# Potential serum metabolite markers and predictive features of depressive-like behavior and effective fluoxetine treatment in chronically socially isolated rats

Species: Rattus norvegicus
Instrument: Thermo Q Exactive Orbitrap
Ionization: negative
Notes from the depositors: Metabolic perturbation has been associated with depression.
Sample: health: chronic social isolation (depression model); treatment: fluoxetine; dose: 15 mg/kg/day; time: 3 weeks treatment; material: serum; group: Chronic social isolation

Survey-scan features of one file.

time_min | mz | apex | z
4.29 | 674.3216 | 2.0e4 | -
4.29 | 175.0332 | 1.8e4 | -
4.29 | 350.1277 | 1.3e4 | -
4.29 | 98.9079 | 9.8e3 | -
4.29 | 197.0073 | 9.4e3 | -
4.35 | 129.0570 | 2.5e5 | -
4.35 | 512.2683 | 2.0e5 | 1
4.35 | 120.0396 | 1.4e5 | -
4.35 | 133.0519 | 1.3e5 | -
4.35 | 303.0720 | 9.1e4 | -
4.35 | 89.0473 | 6.7e4 | -
4.35 | 314.0816 | 4.3e4 | -
4.35 | 138.0321 | 3.3e4 | -
4.35 | 119.0317 | 2.4e4 | -
4.35 | 119.9483 | 2.2e4 | -
4.35 | 180.0167 | 2.1e4 | -
4.35 | 119.0325 | 1.8e4 | -
4.35 | 198.0415 | 1.8e4 | -
4.35 | 195.0603 | 1.6e4 | -
4.35 | 89.0075 | 1.5e4 | -
4.35 | 158.0468 | 1.4e4 | -
4.35 | 303.0530 | 1.3e4 | -
4.35 | 278.9986 | 1.2e4 | -
4.35 | 176.9945 | 1.2e4 | -
4.35 | 297.1528 | 9.8e3 | -
4.40 | 155.0031 | 2.7e5 | 1
4.40 | 92.0351 | 2.5e5 | -
4.40 | 496.2737 | 1.6e5 | 1
4.40 | 239.9974 | 1.2e5 | -
4.40 | 140.0114 | 9.6e4 | -
4.40 | 251.0861 | 9.6e4 | -
4.40 | 231.0988 | 8.2e4 | -
4.40 | 218.9971 | 4.7e4 | -
4.40 | 398.1010 | 4.6e4 | 1
4.40 | 351.0568 | 4.5e4 | -
4.40 | 160.0413 | 3.2e4 | -
4.40 | 183.0166 | 2.7e4 | -
4.40 | 146.0816 | 2.6e4 | -
4.40 | 304.0858 | 2.1e4 | -
4.40 | 175.0174 | 2.0e4 | -
4.40 | 405.2134 | 2.0e4 | -
4.40 | 187.0982 | 1.3e4 | -
4.40 | 100.0413 | 1.1e4 | -
4.40 | 69.0345 | 1.0e4 | -
4.45 | 91.0043 | 3.5e5 | -
4.45 | 142.0520 | 1.7e5 | 1
4.45 | 390.0679 | 1.6e5 | -
4.45 | 711.3000 | 1.4e5 | 1
4.45 | 157.0153 | 8.6e4 | -
4.45 | 297.1190 | 8.1e4 | -
4.45 | 296.9798 | 7.0e4 | -
4.45 | 166.0519 | 6.2e4 | -
4.45 | 503.1038 | 4.7e4 | -
4.45 | 335.1349 | 3.5e4 | -
4.45 | 245.1141 | 2.9e4 | -
4.45 | 733.2814 | 2.6e4 | -
4.45 | 410.0162 | 2.0e4 | -
4.45 | 377.1452 | 1.7e4 | -
4.45 | 348.1121 | 1.7e4 | -
4.45 | 329.9684 | 9.0e3 | -
4.45 | 173.0465 | 8.8e3 | -
4.51 | 227.9976 | 2.5e5 | 1
4.51 | 86.0001 | 2.3e5 | -
4.51 | 176.0572 | 1.6e5 | -
4.51 | 225.9855 | 1.1e5 | -
4.51 | 303.0179 | 7.9e4 | -
4.51 | 199.0386 | 7.7e4 | -
4.51 | 677.1055 | 7.7e4 | -
4.51 | 71.0139 | 7.2e4 | -
4.51 | 246.0076 | 6.8e4 | -
4.51 | 151.0411 | 6.0e4 | -
4.51 | 363.0490 | 5.4e4 | -
4.51 | 269.9608 | 5.2e4 | -
4.51 | 548.1437 | 4.4e4 | -
4.51 | 581.3331 | 3.3e4 | -
4.51 | 444.1081 | 3.2e4 | -
4.51 | 441.0068 | 2.8e4 | -
4.51 | 709.2840 | 2.7e4 | -
4.51 | 365.0458 | 2.3e4 | -
4.51 | 175.0333 | 2.2e4 | -
4.51 | 611.1110 | 2.1e4 | -
4.51 | 195.0338 | 1.3e4 | -
4.51 | 253.0928 | 1.0e4 | -
4.56 | 447.9970 | 7.4e4 | -
4.56 | 239.0775 | 6.2e4 | -
4.56 | 135.8959 | 3.6e4 | -
4.56 | 229.0485 | 3.5e4 | -
4.56 | 276.0180 | 3.1e4 | -
4.56 | 389.0661 | 2.6e4 | -
4.56 | 448.9891 | 2.6e4 | -
4.56 | 201.0355 | 2.4e4 | -
4.56 | 179.0570 | 1.9e4 | -
4.56 | 89.0360 | 1.9e4 | -
4.56 | 645.1155 | 1.8e4 | -
4.56 | 168.8371 | 1.7e4 | -
4.62 | 399.0503 | 1.3e5 | 1
4.62 | 80.9655 | 7.1e4 | -
4.62 | 267.0722 | 5.9e4 | -
4.62 | 211.9830 | 4.7e4 | -
4.62 | 491.0794 | 4.0e4 | -
4.62 | 74.6771 | 3.6e4 | -
4.62 | 310.1158 | 3.4e4 | -
4.62 | 794.3426 | 3.2e4 | -
4.62 | 483.1188 | 2.3e4 | -
4.62 | 145.0154 | 2.2e4 | -
4.62 | 498.1014 | 1.8e4 | -
4.62 | 170.8342 | 1.7e4 | -
4.67 | 132.0467 | 3.7e5 | -
4.67 | 134.8959 | 3.0e5 | -
4.67 | 79.9569 | 2.5e5 | -
4.67 | 388.0344 | 2.5e5 | 1
4.67 | 638.0221 | 1.8e5 | 1
4.67 | 162.8401 | 1.8e5 | -
4.67 | 160.8430 | 1.7e5 | -
4.67 | 345.0550 | 8.9e4 | 1
4.67 | 79.9550 | 6.9e4 | -
4.67 | 327.0443 | 6.5e4 | -
4.67 | 677.0309 | 5.4e4 | 1
4.67 | 885.0843 | 4.9e4 | -
4.67 | 279.9895 | 4.7e4 | -
4.67 | 398.9358 | 4.5e4 | -
4.67 | 89.0481 | 3.9e4 | -
4.67 | 360.0396 | 3.7e4 | -
4.67 | 169.8349 | 2.7e4 | -
4.67 | 718.5216 | 2.5e4 | -
4.67 | 658.0126 | 2.3e4 | -
4.67 | 311.9275 | 2.1e4 | -
4.67 | 510.0708 | 2.1e4 | -
4.67 | 150.0206 | 2.0e4 | -
4.67 | 137.8929 | 1.9e4 | -
4.67 | 158.8476 | 1.6e4 | -
4.67 | 309.9697 | 1.4e4 | -
4.67 | 77.0392 | 1.3e4 | -
4.67 | 81.9522 | 1.1e4 | -
4.73 | 229.9766 | 4.1e5 | 1
4.73 | 136.8928 | 7.3e4 | -
4.73 | 504.9682 | 5.2e4 | -
4.73 | 470.0694 | 4.9e4 | -
4.73 | 150.9989 | 3.8e4 | -
4.73 | 210.9945 | 3.6e4 | -
4.73 | 661.1103 | 3.6e4 | -
4.73 | 212.0261 | 3.4e4 | -
4.73 | 409.0231 | 2.7e4 | -
4.73 | 167.8376 | 2.5e4 | -
4.73 | 660.0037 | 2.1e4 | -
4.73 | 179.8834 | 1.9e4 | -
4.73 | 171.8324 | 1.9e4 | -
4.73 | 299.8894 | 1.7e4 | -
4.73 | 115.0162 | 1.5e4 | -
4.73 | 125.8745 | 1.4e4 | -
4.73 | 191.9946 | 1.4e4 | -
4.73 | 618.2231 | 1.4e4 | -
4.73 | 172.8310 | 1.1e4 | -
4.78 | 563.0548 | 5.3e5 | 1
4.78 | 134.8962 | 2.6e5 | -
4.78 | 137.0367 | 2.5e5 | 1
4.78 | 164.8370 | 5.4e4 | -
4.78 | 152.0364 | 4.2e4 | -
4.78 | 108.0467 | 4.2e4 | -
4.78 | 278.0701 | 4.1e4 | -
4.78 | 350.0453 | 3.5e4 | -
4.78 | 93.0466 | 3.4e4 | -
4.78 | 445.0016 | 3.1e4 | -
4.78 | 541.1601 | 2.6e4 | -
4.78 | 442.9855 | 1.9e4 | -
4.78 | 132.9013 | 1.9e4 | -
4.78 | 386.0663 | 1.8e4 | -
4.78 | 239.0022 | 1.8e4 | -
4.78 | 89.0075 | 1.2e4 | -
4.78 | 187.9426 | 1.0e4 | -
4.84 | 446.9937 | 3.6e5 | -
4.84 | 89.0277 | 1.7e5 | -
4.84 | 387.0504 | 9.4e4 | -
4.84 | 462.9674 | 4.2e4 | -
4.84 | 242.0129 | 3.3e4 | -
4.84 | 233.0476 | 1.4e4 | -
4.90 | 203.0376 | 8.9e4 | -
4.90 | 299.0772 | 7.2e4 | -
4.90 | 173.0575 | 6.9e4 | -
4.90 | 209.0674 | 6.5e4 | -
4.90 | 206.0134 | 5.8e4 | -
4.90 | 93.0101 | 3.2e4 | -
4.90 | 202.0413 | 2.7e4 | -
4.90 | 431.0765 | 2.5e4 | -
4.90 | 175.0163 | 1.5e4 | -
4.90 | 253.0927 | 1.5e4 | -
4.90 | 150.9925 | 1.2e4 | -
4.90 | 445.1903 | 1.0e4 | -
4.95 | 218.0674 | 1.5e5 | -
4.95 | 294.1017 | 1.1e5 | -
4.95 | 133.0519 | 1.0e5 | -
4.95 | 296.9797 | 9.2e4 | -
4.95 | 149.0464 | 9.2e4 | -
4.95 | 246.9917 | 9.0e4 | -
4.95 | 410.0163 | 5.7e4 | -
4.95 | 554.3159 | 2.9e4 | -
4.95 | 277.0827 | 2.4e4 | -
4.95 | 293.1242 | 2.3e4 | -
4.95 | 567.3180 | 1.8e4 | -
4.95 | 375.1938 | 1.5e4 | -
